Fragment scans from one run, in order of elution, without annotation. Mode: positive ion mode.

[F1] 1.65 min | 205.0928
Tall (above 20% of base peak): 188.0700	205.0957 | Medium (5-20%): 132.0765	144.0861	146.0590	159.0963	170.0617	171.0615	177.0042	189.0722

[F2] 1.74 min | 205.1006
Tall (above 20% of base peak): 188.0712	205.0986 | Medium (5-20%): 146.0626	159.0907	189.0720 | Short (below 5%): 132.0854	145.0860	170.0598	177.0139	197.0273

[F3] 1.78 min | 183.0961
Tall (above 20% of base peak): 183.0999 | Medium (5-20%): 141.9564	159.9699	177.9794

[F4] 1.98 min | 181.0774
Tall (above 20% of base peak): 181.0769 | Medium (5-20%): 97.9688	157.9750	159.9673	178.0074

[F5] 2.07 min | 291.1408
Tall (above 20% of base peak): 291.1417 | Medium (5-20%): 165.0529	194.9848	195.1391	206.0821	215.1622	238.9530	250.9747	268.8924 | Short (below 5%): 273.0709

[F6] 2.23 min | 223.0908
Tall (above 20% of base peak): 223.0945 | Medium (5-20%): 177.9749	183.1057	198.9554 | Short (below 5%): 183.9642

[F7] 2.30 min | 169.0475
Tall (above 20% of base peak): 141.0543	169.0502 | Medium (5-20%): 124.1208 | Short (below 5%): 109.0284	153.0928

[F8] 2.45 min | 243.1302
Tall (above 20% of base peak): 86.1004	132.1056	161.1321	166.9994	197.1268	199.1787	225.1293	226.1476	237.0584

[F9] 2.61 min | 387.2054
Tall (above 20% of base peak): 149.1307	189.1256	207.1395	208.1402	225.1475	371.2265 | Medium (5-20%): 95.0870	113.0604	123.0837	292.0999

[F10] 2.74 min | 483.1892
Tall (above 20% of base peak): 481.2639	483.1842 | Medium (5-20%): 137.0540	208.0152	238.9878	250.1100	297.1118	449.2084	475.1147 | Short (below 5%): 316.1204

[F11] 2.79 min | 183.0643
Tall (above 20% of base peak): 123.0417	183.0679 | Medium (5-20%): 95.0505	140.0535	140.1165	149.9809	155.0663	159.9736	165.0925	178.9894

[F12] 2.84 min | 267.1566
Tall (above 20% of base peak): 249.1127	267.1555 | Medium (5-20%): 189.0924	195.1294	208.9769	209.1168	231.1489	249.1966	250.1472	265.1449

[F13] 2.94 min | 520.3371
Tall (above 20% of base peak): 133.0854	219.0988	503.3044	520.3350 | Medium (5-20%): 89.0548	185.1182	189.0851	309.1841	480.4706	518.1880

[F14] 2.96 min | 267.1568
Tall (above 20% of base peak): 267.1556 | Medium (5-20%): 91.0530	110.0325	199.0711	204.0914	207.0923	249.1080	249.1543	251.1927 | Short (below 5%): 206.9454

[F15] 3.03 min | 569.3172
Tall (above 20% of base peak): 249.1167	267.1223	569.3230 | Medium (5-20%): 177.1111	179.0002	179.0797	251.1291	284.1116	339.1678	412.0973

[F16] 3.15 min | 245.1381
Tall (above 20% of base peak): 97.0975	155.1103	182.0761	202.9786	210.1306	214.1438	217.0479	222.9355	229.1516

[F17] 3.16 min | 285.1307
Tall (above 20% of base peak): 169.1217	285.1336 | Medium (5-20%): 176.1114	179.1387	218.0415	250.9542	251.2076	269.1496

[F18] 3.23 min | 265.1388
Tall (above 20% of base peak): 265.1409 | Medium (5-20%): 145.0611	156.0624	173.0679	190.0613	200.9328	201.0028	203.0683	205.0835	247.1615

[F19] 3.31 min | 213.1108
Tall (above 20% of base peak): 213.1113 | Medium (5-20%): 84.9600	166.1222

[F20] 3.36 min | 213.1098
Tall (above 20% of base peak): 84.9571	213.1104 | Medium (5-20%): 87.0473	131.9254	185.1316	186.1428	195.1200

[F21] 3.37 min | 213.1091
Tall (above 20% of base peak): 213.1092 | Medium (5-20%): 195.1212

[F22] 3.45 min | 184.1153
Tall (above 20% of base peak): 161.1001	184.1150 | Medium (5-20%): 121.1045	155.0705	159.9698	160.9624	162.0955	163.1118	165.0890	179.1110

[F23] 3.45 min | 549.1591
Tall (above 20% of base peak): 549.1512 | Medium (5-20%): 208.1462	239.1539	256.1786	283.0995	305.1087	313.0620	359.1324	366.0914	455.1750

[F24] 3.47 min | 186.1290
Tall (above 20% of base peak): 163.1161	181.1217	181.9542	186.1312 | Medium (5-20%): 127.0945	142.0546	151.0289	162.1070	170.0564	177.0144

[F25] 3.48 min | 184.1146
Tall (above 20% of base peak): 99.0607	161.1008	179.1080	184.1163 | Medium (5-20%): 144.0873	156.1438	159.9675	162.0957 | Short (below 5%): 153.1667

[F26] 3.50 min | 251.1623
Tall (above 20% of base peak): 251.1619 | Medium (5-20%): 143.1075	171.0630	210.1447	233.0578	233.1198 | Short (below 5%): 175.0828

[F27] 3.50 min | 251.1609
Tall (above 20% of base peak): 251.1589 | Medium (5-20%): 210.9639	245.9679 | Short (below 5%): 187.0648	211.0998

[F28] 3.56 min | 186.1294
Tall (above 20% of base peak): 163.1159	181.1288	186.1293 | Medium (5-20%): 79.0225	105.0707	121.1067	145.1004	164.1174	176.0231	183.0210

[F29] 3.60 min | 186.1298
Tall (above 20% of base peak): 163.1174	181.1255	186.1293 | Medium (5-20%): 109.0263	127.0914	145.1057	164.1215	169.1247	181.9476	182.1111

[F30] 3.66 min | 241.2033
Tall (above 20% of base peak): 109.0687	123.1174	241.2049 | Medium (5-20%): 121.0638	123.1364	124.1159	177.0158	181.0841	197.1196	225.1327

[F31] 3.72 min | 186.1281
Tall (above 20% of base peak): 163.1144	181.1246 | Medium (5-20%): 121.0652	127.0912	140.0038	145.1066	163.0843	164.1183	180.0192	182.1257

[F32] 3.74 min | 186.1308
Tall (above 20% of base peak): 145.1024	163.1144	181.1223	186.1312 | Medium (5-20%): 140.0117	161.0985	164.1152	182.1283 | Short (below 5%): 180.8048

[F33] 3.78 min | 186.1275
Tall (above 20% of base peak): 127.0929	145.1043	163.1154	164.1191	181.1242 | Medium (5-20%): 79.0223	84.9632	107.0518	151.0741	165.1130

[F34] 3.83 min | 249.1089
Tall (above 20% of base peak): 213.1334	227.9554

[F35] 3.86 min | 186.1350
Tall (above 20% of base peak): 163.1150	181.1265 | Medium (5-20%): 125.0768	127.0932	145.1035	164.1134	167.0700	168.1054	181.9527 | Short (below 5%): 161.9624

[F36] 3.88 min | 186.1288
Tall (above 20% of base peak): 163.1136	186.1295 | Medium (5-20%): 103.0618	127.0927	145.1047	163.0884	164.1203	181.1250 | Short (below 5%): 84.0444	183.1239

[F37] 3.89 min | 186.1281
Tall (above 20% of base peak): 163.1143	181.1252	186.1289 | Medium (5-20%): 95.0207	121.0637	127.0931	145.1011	146.1078	162.0104	182.1250

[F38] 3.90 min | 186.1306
Tall (above 20% of base peak): 163.1146	186.1311 | Medium (5-20%): 79.0179	93.0339	145.1104	164.1260	181.1267 | Short (below 5%): 107.0509	125.0536	127.0919

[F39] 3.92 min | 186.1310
Tall (above 20% of base peak): 163.1146	164.1146	186.1294 | Medium (5-20%): 77.0077	116.1049	181.1254 | Short (below 5%): 111.0604	145.1063	151.1098	165.1177

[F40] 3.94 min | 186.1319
Tall (above 20% of base peak): 163.1140	181.1246	186.1310 | Medium (5-20%): 75.0244	107.0526	117.0748	127.0958	145.1033	162.0013	182.1234

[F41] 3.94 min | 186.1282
Tall (above 20% of base peak): 163.1137	186.1298 | Medium (5-20%): 124.0916	125.0331	127.0943	159.0093	169.0816	181.1229 | Short (below 5%): 117.0727	145.1028

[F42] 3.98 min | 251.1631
Tall (above 20% of base peak): 141.0517	192.9303

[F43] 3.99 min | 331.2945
Tall (above 20% of base peak): 212.2019	331.2943 | Medium (5-20%): 143.0835	151.1156	210.1202	213.2054	229.1605	270.1761	294.2369	329.2119

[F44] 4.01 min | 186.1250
Tall (above 20% of base peak): 163.1155	181.1264 | Medium (5-20%): 107.0576	127.0961	145.1037	164.1178 | Short (below 5%): 97.0464	104.0581	123.0450	171.1399

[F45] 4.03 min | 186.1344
Tall (above 20% of base peak): 145.1039	163.1143	181.1268 | Medium (5-20%): 127.0920	164.1171	181.0786 | Short (below 5%): 97.0492	128.9481	146.1059	165.1132

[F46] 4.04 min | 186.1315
Tall (above 20% of base peak): 163.1149	181.1244	186.1314 | Medium (5-20%): 145.1082	146.1027	164.1139 | Short (below 5%): 89.0446	162.0994	164.0131	165.1194

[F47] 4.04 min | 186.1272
Tall (above 20% of base peak): 163.1142	164.1175	181.1247	186.1310 | Medium (5-20%): 89.0409	127.0882	182.1288 | Short (below 5%): 107.0601	130.0808	146.0975

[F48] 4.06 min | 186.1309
Tall (above 20% of base peak): 145.1061	163.1156	181.1254	186.1304 | Medium (5-20%): 125.0539	127.0922	145.9289	164.1167 | Short (below 5%): 121.0636	181.9503

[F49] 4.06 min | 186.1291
Tall (above 20% of base peak): 163.1151	181.1239	186.1303 | Medium (5-20%): 89.0435	99.0554	107.0553	145.1047	146.0901	164.1143	179.9817

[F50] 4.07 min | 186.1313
Tall (above 20% of base peak): 163.1123	181.1216	186.1313 | Medium (5-20%): 127.0949	145.1034	164.1140 | Short (below 5%): 84.9583	146.1055	167.1091	182.1275

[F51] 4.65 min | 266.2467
Tall (above 20% of base peak): 224.9900	249.1175	264.2294	266.2505 | Medium (5-20%): 109.1006	219.0888	236.2366

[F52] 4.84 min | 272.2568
Tall (above 20% of base peak): 241.2298	242.8652	254.2458	255.2483	272.2552 | Medium (5-20%): 185.1167	203.1473	239.1986	255.1066

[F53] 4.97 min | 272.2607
Tall (above 20% of base peak): 254.2457	272.2591 | Medium (5-20%): 97.1086	104.0744	224.2409	236.2344	237.1508	237.2127	254.3085	255.2440

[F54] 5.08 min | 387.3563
Tall (above 20% of base peak): 119.0482	268.2645	269.2652	387.3575 | Medium (5-20%): 105.0718	113.0593	249.1095	267.1241	268.2202	369.2569

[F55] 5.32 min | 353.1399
Tall (above 20% of base peak): 353.1361 | Medium (5-20%): 177.1261	183.1782	209.1210	271.2633	294.2506	303.0574	351.2616 | Short (below 5%): 97.0662

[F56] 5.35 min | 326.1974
Tall (above 20% of base peak): 137.0979	162.0665	232.1368	247.1990	268.2638	268.3236	275.1200	303.2758	309.1508 | Medium (5-20%): 279.1958

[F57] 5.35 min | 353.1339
Tall (above 20% of base peak): 353.1350 | Medium (5-20%): 273.2237	275.1525	278.1424	331.3062	351.2123

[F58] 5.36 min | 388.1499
Tall (above 20% of base peak): 240.1267	257.1414	275.1527	365.1339	383.1401 | Medium (5-20%): 93.0667	120.0542	239.0184	365.2949	384.1408

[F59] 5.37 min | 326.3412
Tall (above 20% of base peak): 326.3453 | Medium (5-20%): 87.9979	168.0408	179.1092	218.9697	230.1438	244.2247	265.2545	268.2662	291.1894

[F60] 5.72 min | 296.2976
Tall (above 20% of base peak): 233.2283	239.2338	261.9911	294.2104	296.2946 | Medium (5-20%): 255.2340	266.2881	278.2812

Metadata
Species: Homo sapiens
Acquired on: maXis
Preparation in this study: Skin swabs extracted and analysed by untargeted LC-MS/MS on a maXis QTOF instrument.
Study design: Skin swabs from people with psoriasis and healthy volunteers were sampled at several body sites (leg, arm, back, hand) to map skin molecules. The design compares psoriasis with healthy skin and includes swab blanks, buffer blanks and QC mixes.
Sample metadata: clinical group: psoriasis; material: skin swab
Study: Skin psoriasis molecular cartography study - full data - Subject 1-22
